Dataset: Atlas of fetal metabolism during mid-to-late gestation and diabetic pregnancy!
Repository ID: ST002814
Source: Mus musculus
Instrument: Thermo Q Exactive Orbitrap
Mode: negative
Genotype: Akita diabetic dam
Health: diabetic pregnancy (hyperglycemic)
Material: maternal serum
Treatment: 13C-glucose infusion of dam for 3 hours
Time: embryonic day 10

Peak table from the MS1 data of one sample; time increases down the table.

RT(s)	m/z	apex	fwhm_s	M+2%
132	93.0325	3.4e5	18	-
132	173.9892	2.3e5	18	-
132	249.0867	1.8e5	48	-
132	156.0648	1.7e5	51	-
132	182.9537	8.6e4	33	-
132	161.1166	7.9e4	24	-
132	137.0226	6.5e4	27	-
132	367.0238	4.9e4	15	-
132	184.9866	4.1e4	141	-
135	190.0527	5.6e5	42	-
135	665.2980	3.9e5	21	-
135	91.0204	3.6e5	27	-
135	353.0083	3.0e5	15	-
135	103.0747	2.1e5	24	-
135	165.0540	1.8e5	30	-
135	206.0207	1.2e5	21	-
135	173.0056	7.0e4	21	-
135	242.0058	6.5e4	24	-
138	172.9279	1.5e5	18	-
138	187.1151	8.8e4	54	-
138	569.2618	4.5e4	51	-
138	214.9866	3.5e4	24	-
141	200.0370	1.6e5	36	-
141	182.9351	1.3e5	44	-
141	171.1122	7.4e4	27	-
141	337.2003	6.3e4	42	-
144	206.1381	1.4e5	42	-
144	173.9850	1.1e5	21	-
144	139.0052	7.0e4	30	-
144	192.9890	6.7e4	30	-
144	98.0230	6.6e4	95	-
144	114.0543	2.8e4	109	-
147	179.0523	6.8e4	39	-
147	89.0591	5.2e4	27	-
147	255.2424	5.0e4	21	-
147	321.1721	2.8e4	15	-
150	121.0277	4.9e5	42	-
150	415.0796	1.2e5	21	-
150	727.3694	1.2e5	21	-
150	286.0377	9.2e4	15	-
150	337.0371	8.3e4	21	-
150	227.2118	5.9e4	21	-
150	188.0334	4.3e4	36	-
150	217.0702	3.7e4	51	-
153	133.0852	5.7e5	24	-
153	99.0434	4.2e5	39	-
153	245.0917	3.3e5	42	-
153	185.0438	4.1e4	51	-
153	127.0495	3.5e4	45	-
153	255.1189	3.2e4	15	-
153	105.0540	3.1e4	258	-
153	304.2348	2.6e4	15	-
153	229.0703	2.4e4	27	-
156	121.0390	4.3e5	21	-
156	241.0815	3.4e5	30	-
156	98.9541	2.2e5	15	-
156	217.0160	1.3e5	24	-
156	160.0420	1.1e5	45	-
156	183.0277	1.1e5	83	-
156	304.0770	6.5e4	24	-
156	191.0559	3.6e4	45	-
156	235.1172	3.2e4	40	-
156	315.2717	2.4e4	12	-
159	146.0263	4.0e5	40	-
159	144.0648	3.7e5	46	-
159	182.9370	1.2e5	24	-
159	277.0583	8.6e4	21	-
159	138.0179	8.2e4	141	-
159	99.0070	8.1e4	46	-
159	184.9663	6.9e4	65	-
159	174.0213	6.9e4	36	-
159	173.0437	4.4e4	151	-
159	187.0594	4.0e4	77	-
159	295.0807	3.7e4	46	-
159	135.9433	3.2e4	139	-
162	242.9814	5.3e5	39	-
162	176.0370	3.6e5	43	-
162	188.0699	1.8e5	33	-
162	263.0581	1.3e5	43	-
162	186.0754	9.1e4	46	-
162	115.0019	8.7e4	48	-
162	131.0332	6.5e4	100	-
162	121.0747	4.2e4	36	-
162	273.0286	3.4e4	42	-
165	182.9538	8.4e4	75	-
165	637.3377	2.8e4	15	-
165	233.1016	2.5e4	84	-
165	329.0989	2.4e4	28	-
165	219.0861	2.3e4	66	-
165	246.9601	2.3e4	104	-
165	87.0651	2.1e4	25	-
168	361.0440	1.8e5	52	-
168	182.8979	1.2e5	61	-
168	125.0227	4.8e4	46	-
168	170.9741	4.1e4	15	-
168	305.0085	3.9e4	22	-
168	87.0219	3.1e4	25	-
168	416.9461	2.7e4	40	-
168	114.0180	2.2e4	76	-
168	168.0286	1.9e4	28	-
